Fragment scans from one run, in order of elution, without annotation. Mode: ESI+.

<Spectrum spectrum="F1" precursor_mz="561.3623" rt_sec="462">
<mz>87.0448 124.0767 133.0844 171.1365 177.1104 209.0602 215.1246 220.1413 235.1333 276.1556 281.2964 282.2795 283.2645 309.1960 309.2793 311.2957 312.2997 332.2658 419.2173 422.2395 441.3217 486.2805 508.3342 528.3644 555.3139 557.8466 558.4049 558.4667 558.8755 559.3546 559.8434 561.3635</mz>
<intensity>22 34 59 19 28 19 19 20 19 26 49 36 26 22 26 221 63 26 19 28 20 20 25 25 22 38 202 45 22 142 51 999</intensity>
</Spectrum>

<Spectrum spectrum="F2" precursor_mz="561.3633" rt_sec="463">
<mz>80.0536 81.0756 83.0899 107.0853 109.0857 113.1218 131.1120 147.0705 171.0572 173.0980 178.0939 216.1363 221.1397 236.1541 250.1805 255.2373 272.2418 281.2972 282.2344 282.2785 282.3102 311.2918 312.2975 324.3322 338.2825 390.2525 427.3674 542.8699 544.4626 547.3529 550.8718 558.4006 558.8627 559.3574 559.4149 561.3639</mz>
<intensity>24 39 59 29 43 23 25 28 24 32 24 33 32 25 31 24 23 76 24 60 44 228 95 35 28 29 29 31 24 28 50 158 46 51 81 999</intensity>
</Spectrum>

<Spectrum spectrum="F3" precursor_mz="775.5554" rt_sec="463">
<mz>87.0451 89.0574 111.1125 133.0829 135.1173 153.0905 159.1201 177.1084 187.1379 201.1159 213.1436 215.1241 229.1941 231.1484 307.2376 309.2789 311.2950 419.3258 427.3574 513.3834 560.3014 641.4368 740.4783 744.9747 771.4834 771.5900 771.9841 772.1398 772.4858 772.5649 772.6986 772.9701 773.4858 773.6187 773.9738 775.5533</mz>
<intensity>18 36 18 21 29 35 27 27 18 20 18 90 22 24 22 132 148 22 19 19 19 19 19 21 176 33 345 42 160 26 22 106 193 32 23 999</intensity>
</Spectrum>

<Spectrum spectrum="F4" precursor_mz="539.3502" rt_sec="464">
<mz>87.0444 87.0776 89.0581 97.0994 109.0992 177.1080 186.1024 188.1184 195.1760 211.1372 231.1407 237.1402 283.1609 309.2778 311.1839 311.2939 312.2915 339.2950 378.3297 528.3558 530.8857 536.3600 536.5447 536.8658 537.3264 537.3885 537.8105 537.8341 539.3494</mz>
<intensity>17 21 22 19 15 50 21 18 29 16 17 15 32 38 25 223 30 18 17 17 19 21 17 21 89 173 33 36 999</intensity>
</Spectrum>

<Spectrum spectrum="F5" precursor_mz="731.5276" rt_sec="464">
<mz>89.0571 133.0847 156.1008 177.1090 214.1317 215.1259 238.1183 239.1655 283.2596 303.1825 308.2628 309.2811 311.2944 312.2952 336.7113 405.3506 436.2735 482.7657 505.4061 675.5038 704.4193 727.4627 727.9580 728.4567 728.5673 728.9637 729.3899 729.4787 729.9371 729.9705 731.5287</mz>
<intensity>27 41 12 26 13 65 13 14 24 18 16 67 57 19 14 13 14 13 13 17 13 22 132 88 14 58 26 143 33 31 999</intensity>
</Spectrum>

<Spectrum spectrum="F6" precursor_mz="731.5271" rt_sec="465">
<mz>89.0604 133.0845 143.0831 161.1182 165.1231 193.1602 195.1398 199.1299 215.1291 217.1363 227.1250 283.2626 309.2756 311.2932 312.2752 312.2947 321.2358 323.3118 347.2102 375.1938 410.3143 479.3139 693.4474 702.9417 716.4467 727.4528 727.9569 728.4540 728.7897 728.9611 729.0190 729.4812 729.5813 729.9588 731.5289</mz>
<intensity>52 24 21 23 18 18 21 28 64 21 18 26 82 125 24 26 26 25 26 29 20 20 19 19 19 59 249 160 19 66 21 233 23 38 999</intensity>
</Spectrum>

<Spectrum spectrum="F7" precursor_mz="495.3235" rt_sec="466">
<mz>89.0596 102.0649 123.1051 124.0807 125.0695 137.0804 139.0715 141.0903 151.1457 168.1017 169.0483 173.0940 175.1014 177.1129 178.1659 183.1013 185.0745 221.1414 227.1677 229.1953 311.2962 312.2822 336.2050 354.2144 355.2804 379.3194 391.1692 453.3324 468.6792 477.3189 479.3385 492.3300 493.3058 493.3512 495.3223</mz>
<intensity>70 20 24 26 19 20 19 23 23 23 22 25 24 24 24 26 20 22 20 19 159 20 18 19 18 20 22 18 22 24 20 31 72 53 999</intensity>
</Spectrum>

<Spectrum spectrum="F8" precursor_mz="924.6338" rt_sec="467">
<mz>133.0830 227.1990 309.2797 639.3577 920.5905 920.6910 921.5853 921.6169 922.0045 922.0591 922.5417 922.6485 924.6321</mz>
<intensity>17 27 11 17 41 13 29 25 11 11 19 20 999</intensity>
</Spectrum>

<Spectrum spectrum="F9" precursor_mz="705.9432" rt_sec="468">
<mz>89.0590 93.0666 95.0805 133.0854 138.0806 139.1063 177.1093 187.1286 189.1136 215.1273 216.1323 221.1386 306.2814 309.2759 310.2921 311.2951 312.2645 312.3015 396.2279 403.2172 435.2502 493.2640 498.8141 520.8083 540.4653 541.4501 685.4828 701.3352 701.4445 701.9362 702.4327 702.9503 703.4603 703.9463 704.4333 705.9402</mz>
<intensity>100 35 38 87 38 40 44 36 32 54 72 47 36 127 31 265 42 77 31 34 34 33 31 31 79 62 42 33 36 57 117 156 261 96 137 999</intensity>
</Spectrum>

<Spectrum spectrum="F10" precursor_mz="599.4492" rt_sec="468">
<mz>81.0714 89.0621 95.0825 133.0850 139.0739 139.1133 151.1130 153.0934 157.1032 199.1270 203.1747 227.2001 241.1219 300.2153 309.2806 311.2934 339.2421 375.1931 415.1693 439.3448 517.2637 517.8646 559.3794 559.4088 595.8949 596.3620 596.4099 596.4778 597.3870 597.4760 597.7077 597.8676 599.4480</mz>
<intensity>13 33 12 48 13 16 14 13 13 18 12 28 12 16 24 27 13 19 13 25 15 13 15 15 34 52 14 12 244 15 211 20 999</intensity>
</Spectrum>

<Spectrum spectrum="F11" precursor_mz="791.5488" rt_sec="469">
<mz>89.0595 133.0844 184.0742 309.2797 311.2928 507.2770 787.5200 787.5989 787.9789 788.5197 788.5972 788.9833 789.5348 791.5491</mz>
<intensity>15 6 8 11 12 11 12 9 6 13 7 7 23 999</intensity>
</Spectrum>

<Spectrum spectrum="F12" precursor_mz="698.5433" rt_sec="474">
<mz>89.0570 133.0844 134.0888 166.0916 177.1097 188.1017 254.1413 265.1605 287.1746 309.2748 311.2937 312.2983 313.3034 321.2378 339.3225 355.3192 419.2250 420.2145 637.4895 665.4454 681.5125 682.5125 694.9390 695.4291 696.4265 696.4666 696.9636 698.5402</mz>
<intensity>31 65 11 13 23 15 11 25 11 19 999 318 30 12 12 11 120 11 14 12 107 22 11 18 23 20 20 423</intensity>
</Spectrum>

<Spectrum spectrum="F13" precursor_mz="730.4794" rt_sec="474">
<mz>89.0615 133.0817 166.0877 177.1131 221.1375 243.1532 254.1413 265.1618 276.1574 283.2637 309.1989 309.2824 311.2945 312.2957 313.3020 336.2537 377.2224 385.3637 400.3542 659.4680 691.8178 697.4739 697.9724 711.5652 719.4868 719.9943 720.4756 726.4586 726.5338 727.4745 727.5587 727.9996 728.4966 730.4764</mz>
<intensity>31 25 13 45 21 11 13 19 16 15 12 22 79 95 36 14 11 12 12 13 12 12 17 15 33 22 12 12 15 18 22 174 103 999</intensity>
</Spectrum>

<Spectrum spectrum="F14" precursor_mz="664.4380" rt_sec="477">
<mz>85.0996 89.0583 97.0990 113.1303 133.0842 144.0790 155.1465 166.0894 177.1102 184.0738 186.1231 188.1037 221.1367 227.1223 265.1649 283.1748 309.2834 313.2622 337.3148 343.3183 347.2218 376.2023 411.2080 527.3074 595.3320 653.4424 653.9438 654.4443 659.4825 660.4747 661.4772 661.9572 662.4758 664.4371</mz>
<intensity>10 22 18 13 55 13 12 10 13 20 17 16 20 18 11 10 27 10 15 9 12 9 9 11 8 31 19 20 30 355 651 72 208 999</intensity>
</Spectrum>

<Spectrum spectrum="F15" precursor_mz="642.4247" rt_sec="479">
<mz>87.0421 89.0568 90.0631 113.1319 121.0995 133.0836 139.1138 144.0778 155.1041 177.1117 188.1018 189.1034 199.1244 210.1152 221.1348 227.1294 243.1496 254.0980 309.2780 311.2969 313.3040 380.7969 402.2935 445.4061 609.4236 623.4939 631.4335 631.9238 639.4040 639.4377 639.4889 639.9496 640.4535 640.5314 642.4244</mz>
<intensity>10 21 19 22 19 46 11 12 14 56 15 11 16 13 11 10 14 10 20 19 13 11 13 11 12 15 21 27 23 28 10 60 68 14 999</intensity>
</Spectrum>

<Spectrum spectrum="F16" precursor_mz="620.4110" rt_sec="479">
<mz>89.0583 133.0841 177.1139 206.9707 212.9192 227.9253 243.9389 245.9369 247.9323 267.9394 269.9361 274.9299 285.9525 287.9485 289.9449 290.9292 291.9361 311.9413 329.9574 331.9529 333.9467 351.9597 393.9720 413.9734 415.9709 455.9872 475.9929 477.9905 540.0036 558.0153 609.4202 616.4575 617.4493 617.9332 618.4462 620.4111</mz>
<intensity>49 37 28 23 28 28 40 78 36 59 24 60 27 30 43 27 30 30 26 47 25 67 121 64 59 65 89 111 235 93 39 61 334 96 85 999</intensity>
</Spectrum>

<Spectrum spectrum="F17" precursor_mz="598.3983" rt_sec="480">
<mz>85.1002 89.0583 113.1309 117.0901 133.0854 144.0773 145.1030 166.0862 177.1118 210.1123 227.1998 232.1322 243.1532 265.1650 276.1535 298.1771 313.2951 336.2557 339.3206 427.3510 439.2473 461.7680 486.3596 569.3083 576.2646 579.4026 579.4382 587.4061 587.9089 588.4061 595.4346 595.9186 596.4231 598.3986</mz>
<intensity>17 25 7 9 28 10 8 11 17 15 8 7 8 9 8 8 8 7 12 7 9 11 9 8 8 8 8 29 37 13 14 42 46 999</intensity>
</Spectrum>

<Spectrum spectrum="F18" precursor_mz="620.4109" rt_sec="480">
<mz>89.0587 177.1117 186.9607 212.9168 245.9347 246.9216 247.9366 248.9196 267.9404 269.9345 274.9321 287.9488 288.9305 289.9404 290.9244 291.9402 309.9481 311.9469 331.9511 332.9390 351.9611 373.9622 393.9713 411.9807 413.9765 415.9662 455.9897 475.9922 477.9893 540.0060 541.0074 558.0117 617.4495 617.9290 618.4421 620.4107</mz>
<intensity>43 36 31 38 116 50 54 49 49 60 38 36 31 54 31 36 54 63 57 40 74 44 141 39 66 48 78 67 149 365 37 139 179 46 65 999</intensity>
</Spectrum>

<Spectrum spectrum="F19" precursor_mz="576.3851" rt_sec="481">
<mz>85.1026 87.0834 89.0607 133.0857 134.0861 135.1066 144.0779 155.1852 177.1119 188.1013 232.1250 254.1455 261.1221 276.1481 298.1711 324.2311 337.3088 380.7856 439.2425 450.2667 481.2634 565.3937 565.8915 566.8968 569.3091 572.4137 572.4511 573.0408 573.4236 573.9083 574.0815 574.4158 576.3856</mz>
<intensity>9 10 14 17 13 8 11 11 21 11 12 10 9 10 12 8 12 11 11 9 12 19 20 9 11 24 13 8 166 36 8 57 999</intensity>
</Spectrum>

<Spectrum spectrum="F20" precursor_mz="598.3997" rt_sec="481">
<mz>89.0585 127.1465 133.0833 143.1072 177.1087 187.1230 188.1014 210.1160 294.2054 298.1590 307.2611 329.2156 336.2563 341.3488 358.2692 380.2963 380.7849 439.2507 453.3370 455.3717 461.7607 570.3667 579.4372 587.4086 587.9097 588.4049 595.4196 595.4760 595.9169 596.4263 596.8790 598.3986</mz>
<intensity>13 10 52 9 40 9 16 20 10 14 11 9 9 10 10 11 8 8 10 8 10 8 11 41 30 9 22 9 63 40 10 999</intensity>
</Spectrum>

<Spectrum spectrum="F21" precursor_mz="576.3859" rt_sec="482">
<mz>81.0729 89.0577 102.0626 133.0835 155.1000 168.1081 177.1134 188.0964 190.1194 198.1920 199.1261 221.1409 232.1270 254.1333 261.2654 276.1555 285.2800 337.3082 341.3464 358.2705 380.7773 439.2534 561.4534 565.3911 565.8943 566.3978 569.3125 572.4152 573.4266 573.9142 574.4117 574.8798 576.3839</mz>
<intensity>6 16 10 42 10 13 26 8 11 10 13 14 13 10 6 14 6 12 9 8 8 28 7 27 21 6 7 9 90 30 42 16 999</intensity>
</Spectrum>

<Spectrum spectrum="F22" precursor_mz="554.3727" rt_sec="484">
<mz>80.0538 85.0996 89.0589 95.0854 113.1305 124.0826 131.0720 133.0857 157.0872 168.1090 177.0954 188.1106 210.1174 221.1422 229.1596 232.1280 265.1727 276.1497 333.1841 336.2625 361.3028 391.1892 510.8633 512.8212 543.3832 543.8842 551.3958 551.8895 552.2505 552.3370 552.4012 554.3725</mz>
<intensity>29 18 41 13 21 13 20 32 15 14 26 13 23 16 12 27 13 13 15 18 13 13 13 13 23 19 42 27 13 14 18 999</intensity>
</Spectrum>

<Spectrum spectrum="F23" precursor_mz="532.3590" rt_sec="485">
<mz>84.0417 85.1024 89.0326 89.0613 117.0870 124.0798 133.0854 144.0751 154.0964 155.0981 166.0911 177.1113 188.1031 199.0988 199.1348 210.1156 219.1348 221.0856 232.1301 241.1328 253.2691 254.1414 254.2959 265.1635 313.2682 337.3058 465.2769 489.2059 521.3737 521.8368 521.8752 526.7333 529.4006 529.9070 530.3865 532.3588</mz>
<intensity>9 13 9 18 12 18 42 12 14 30 15 39 22 9 10 12 14 9 9 9 10 14 11 12 10 9 9 12 12 20 23 10 15 15 22 999</intensity>
</Spectrum>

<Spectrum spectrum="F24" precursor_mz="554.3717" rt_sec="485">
<mz>89.0574 134.0916 141.1625 144.0752 163.1094 166.0865 167.1465 177.1075 199.1260 207.0941 217.1088 221.1382 227.1251 243.1563 307.1818 325.7737 333.1801 417.2329 419.2403 450.6505 489.2087 512.3159 534.4194 543.3762 544.4189 546.2944 551.3855 551.9000 552.3810 554.3698</mz>
<intensity>29 12 12 17 13 18 18 36 19 14 12 22 24 13 14 13 23 29 17 16 12 13 13 22 12 20 35 31 56 999</intensity>
</Spectrum>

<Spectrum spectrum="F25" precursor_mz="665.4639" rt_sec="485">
<mz>101.0637 123.1132 125.0756 133.0851 139.0799 171.1005 183.1042 184.0689 199.1326 211.0894 225.1476 233.1679 248.2423 261.0908 277.1752 287.1602 309.2775 311.2922 387.2422 409.2227 416.2266 477.3570 481.3841 497.3657 499.3842 511.2724 532.3502 555.3771 654.9269 662.4384 662.8958 662.9375 663.4373 663.4737 663.9223 665.4548</mz>
<intensity>114 33 32 33 29 53 29 123 76 30 34 64 35 31 33 31 42 148 42 78 32 108 54 37 32 40 33 58 29 94 57 34 170 135 45 999</intensity>
</Spectrum>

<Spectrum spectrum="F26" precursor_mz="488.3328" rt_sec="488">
<mz>85.0963 89.0600 98.1011 99.1192 102.0736 107.0482 108.0847 119.0801 131.0671 155.1046 175.1328 187.1437 188.0937 190.0974 203.1560 205.1158 210.1144 233.1109 243.1586 294.2280 298.1628 299.2141 302.0822 321.0733 361.1871 403.3311 408.3497 415.2346 429.3547 477.3372 477.8480 485.2693 485.8524 486.3148 486.3878 488.3321</mz>
<intensity>27 62 25 30 39 27 33 22 26 28 25 24 27 19 30 30 45 100 40 30 24 19 25 24 21 24 32 20 24 25 19 35 18 29 36 999</intensity>
</Spectrum>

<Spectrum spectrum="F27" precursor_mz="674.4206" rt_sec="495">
<mz>107.0840 157.0874 163.1129 197.1624 217.1093 227.1330 227.2030 246.1870 291.2704 299.1776 310.2758 311.2910 339.3290 351.2527 365.2468 417.2331 465.3015 465.9700 491.3607 532.1359 613.4628 615.2975 646.5274 650.0666 671.3225 671.4638 671.5195 671.9536 672.4609 672.6152 674.4232</mz>
<intensity>82 85 141 94 85 74 242 97 77 115 77 165 144 91 82 141 94 74 82 74 103 77 77 100 74 716 97 85 336 88 999</intensity>
</Spectrum>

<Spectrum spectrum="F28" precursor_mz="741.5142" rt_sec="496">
<mz>99.0855 115.0742 121.1081 145.0984 185.1570 215.1240 309.2778 310.2758 321.2433 333.1584 339.3292 371.2511 383.3149 483.3502 487.2893 497.2975 583.3709 597.8440 659.9367 670.3824 687.4309 708.9086 710.2340 720.0215 730.4666 736.3840 737.4869 737.5319 737.9438 738.4805 738.5401 738.9711 739.1198 739.4681 739.9740 741.5151</mz>
<intensity>44 33 36 52 44 50 69 50 34 37 39 46 34 46 54 37 33 41 45 41 34 45 33 40 33 39 49 41 34 79 34 134 39 139 129 999</intensity>
</Spectrum>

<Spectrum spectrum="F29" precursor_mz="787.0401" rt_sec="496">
<mz>81.0308 167.1426 184.0688 199.1323 215.1176 248.9776 309.2824 311.2378 321.2483 465.2735 473.2914 485.2913 597.3730 617.4354 620.1568 630.4136 689.8845 725.2256 729.9775 749.0281 767.5566 772.4647 782.9948 783.5065 783.5504 784.0701 784.5107 785.0199 785.5379 787.0383</mz>
<intensity>33 37 70 73 62 30 96 37 37 31 51 46 30 31 30 29 31 30 30 30 52 36 95 120 92 30 115 42 999 567</intensity>
</Spectrum>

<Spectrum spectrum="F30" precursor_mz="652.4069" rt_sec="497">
<mz>102.0688 125.0943 139.0834 141.0871 141.1689 145.1001 163.1048 199.1307 211.1748 218.0815 223.1434 227.1300 227.1979 264.0656 277.2153 309.2834 311.3039 327.2813 340.3324 395.2462 423.3671 479.3504 483.3658 484.3669 497.3960 530.3368 605.4388 633.0219 635.4542 637.4655 649.4061 649.5020 649.9187 650.0643 650.4465 652.4049</mz>
<intensity>58 40 49 55 52 79 51 45 54 49 42 64 157 42 52 60 42 42 52 54 54 40 63 58 91 42 43 42 49 76 194 93 139 45 132 999</intensity>
</Spectrum>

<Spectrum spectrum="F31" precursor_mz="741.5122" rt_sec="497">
<mz>175.1358 180.0655 189.1131 193.1228 217.0719 253.0173 265.2487 303.1889 309.2942 310.2848 311.2751 315.1775 338.7478 339.2494 351.2053 397.3724 409.3553 411.2578 456.2933 483.3667 484.3632 487.2888 598.8635 658.4439 683.4497 702.4546 737.5062 737.9832 738.0670 738.4598 738.6935 738.9571 739.0093 739.4726 741.5135</mz>
<intensity>34 36 34 35 36 31 50 43 53 63 45 36 32 64 30 28 44 30 35 42 43 28 34 50 29 37 40 53 28 110 29 43 43 243 999</intensity>
</Spectrum>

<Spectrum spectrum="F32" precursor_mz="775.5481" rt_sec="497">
<mz>105.0557 117.0893 133.0834 175.1343 186.1210 189.1069 199.1321 273.2026 275.1997 277.2119 279.2260 309.2778 311.2976 313.1931 332.2397 335.2238 405.2666 417.2246 418.3054 449.3073 503.3282 539.8156 563.4157 621.4189 677.4579 755.3923 762.4903 771.5046 771.5504 771.9572 772.4860 772.5551 772.5886 773.4835 773.5331 773.9900</mz>
<intensity>99 282 134 148 107 93 102 119 110 99 134 261 226 110 96 96 96 107 96 154 107 96 93 107 102 105 93 334 212 174 215 134 215 360 999 372</intensity>
</Spectrum>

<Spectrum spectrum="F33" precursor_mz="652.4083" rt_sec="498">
<mz>81.0308 89.0566 91.0530 97.0990 113.1345 137.1018 206.1523 207.1139 211.0927 219.1371 227.1991 228.2044 264.1664 271.2206 283.2614 303.1813 311.2836 313.2760 339.2613 399.2413 461.3456 510.2890 522.3174 566.3776 594.0388 605.4493 620.3776 633.4493 648.9214 649.4572 649.9316 650.4054 650.4952 652.4117</mz>
<intensity>61 80 74 61 93 57 65 55 61 57 259 88 67 57 145 57 65 74 57 149 63 57 63 82 74 69 61 65 101 294 217 179 67 999</intensity>
</Spectrum>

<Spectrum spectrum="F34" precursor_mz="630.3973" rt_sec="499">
<mz>81.0752 122.0943 125.0948 157.1058 171.1385 177.1694 185.0910 205.1643 213.1606 221.0865 227.1983 228.2011 251.1407 255.2175 267.2639 275.2002 353.2318 363.2074 379.2351 395.3742 401.2695 411.1362 428.3643 455.4085 477.1460 570.3318 591.4222 627.4182 627.4543 627.9272 628.4151 628.4426 630.3972</mz>
<intensity>29 28 55 31 31 26 30 32 34 28 198 63 51 27 30 45 29 34 28 32 48 28 29 33 29 26 26 72 124 56 67 68 999</intensity>
</Spectrum>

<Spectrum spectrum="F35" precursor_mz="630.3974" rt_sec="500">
<mz>83.0888 85.1029 95.0774 123.1227 133.0622 133.0839 146.1146 149.1251 171.1360 173.0954 187.0361 187.1202 191.1791 197.1534 199.1301 213.1100 215.1255 227.1986 228.1985 309.2837 346.2156 356.3304 360.2654 415.2966 506.3224 507.2264 591.5153 610.3768 621.8571 625.9893 627.4192 627.4529 627.5033 627.9141 628.4448 630.3928</mz>
<intensity>49 39 49 87 52 170 38 52 79 42 54 49 39 42 79 54 65 322 104 54 46 41 44 46 50 38 47 49 39 47 90 91 79 82 146 999</intensity>
</Spectrum>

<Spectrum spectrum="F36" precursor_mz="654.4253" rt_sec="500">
<mz>85.1005 123.1156 125.0960 127.0746 155.0513 160.1202 171.0964 227.1266 227.2013 228.2051 229.2048 293.7006 339.3270 363.1603 399.2378 411.3132 411.3564 432.7778 465.0827 483.3696 484.3736 493.3471 581.2324 604.8044 615.4652 617.5073 637.4693 650.8964 650.9429 651.4370 651.9368 652.1245 652.4090 652.9120 654.4222</mz>
<intensity>40 38 74 63 37 46 53 169 80 73 44 37 40 54 97 46 46 40 44 92 37 38 37 40 40 37 78 47 74 248 128 37 999 387 908</intensity>
</Spectrum>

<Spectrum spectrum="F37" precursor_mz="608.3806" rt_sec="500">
<mz>81.0692 85.0572 105.0998 123.1183 136.1181 167.1003 183.0979 196.1312 211.1990 215.1207 227.1993 228.2016 311.2929 322.7606 326.0124 356.3726 399.7880 423.3604 424.3689 430.3359 437.3678 562.0709 570.4485 601.0627 605.0554 605.3853 605.4124 605.4643 605.8981 606.4724 608.3826</mz>
<intensity>34 38 34 75 33 50 50 34 37 42 369 61 68 42 31 54 43 38 56 43 31 47 41 55 39 77 81 56 55 54 999</intensity>
</Spectrum>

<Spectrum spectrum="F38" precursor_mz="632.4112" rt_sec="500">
<mz>133.0835 145.0936 147.1174 177.0885 183.1029 197.0882 199.1322 207.1184 227.2006 228.2040 257.1659 271.0377 305.1839 312.2962 317.1754 339.3317 374.2115 380.3028 427.3483 447.2243 469.7731 487.2971 510.0644 522.3868 629.3633 629.4046 629.4721 629.8105 629.9277 630.3924 630.8216 630.9006 632.4108</mz>
<intensity>21 24 22 20 25 26 38 22 87 30 20 21 21 26 39 42 24 21 32 20 22 21 23 25 40 62 63 21 58 650 27 416 999</intensity>
</Spectrum>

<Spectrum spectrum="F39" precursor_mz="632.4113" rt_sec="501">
<mz>85.0989 95.0854 137.0513 143.1101 169.1247 178.1149 191.0021 215.1406 227.1983 239.1820 276.1951 284.2729 291.1983 309.2753 344.2582 457.3117 481.3305 502.3301 521.4467 555.5820 613.4086 628.9031 629.4221 629.4708 629.5187 629.9255 630.3951 630.5239 630.8956 632.4114</mz>
<intensity>24 60 27 26 39 29 24 29 142 33 25 29 24 73 27 26 24 28 27 24 26 34 47 67 35 44 607 29 420 999</intensity>
</Spectrum>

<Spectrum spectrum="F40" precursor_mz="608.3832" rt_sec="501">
<mz>89.0553 99.0805 113.0904 125.0930 135.0736 146.0905 167.0973 177.1104 181.0796 184.1333 186.1496 187.1483 201.1540 227.1977 247.2367 279.0346 290.8922 293.2078 309.2633 312.2971 387.2338 432.2941 487.2737 600.5617 604.8965 605.4338 605.5834 606.3638 606.3996 606.4555 608.3792</mz>
<intensity>35 40 31 38 44 34 31 36 36 31 38 44 66 369 31 39 38 39 31 31 40 38 45 35 36 83 34 39 105 42 999</intensity>
</Spectrum>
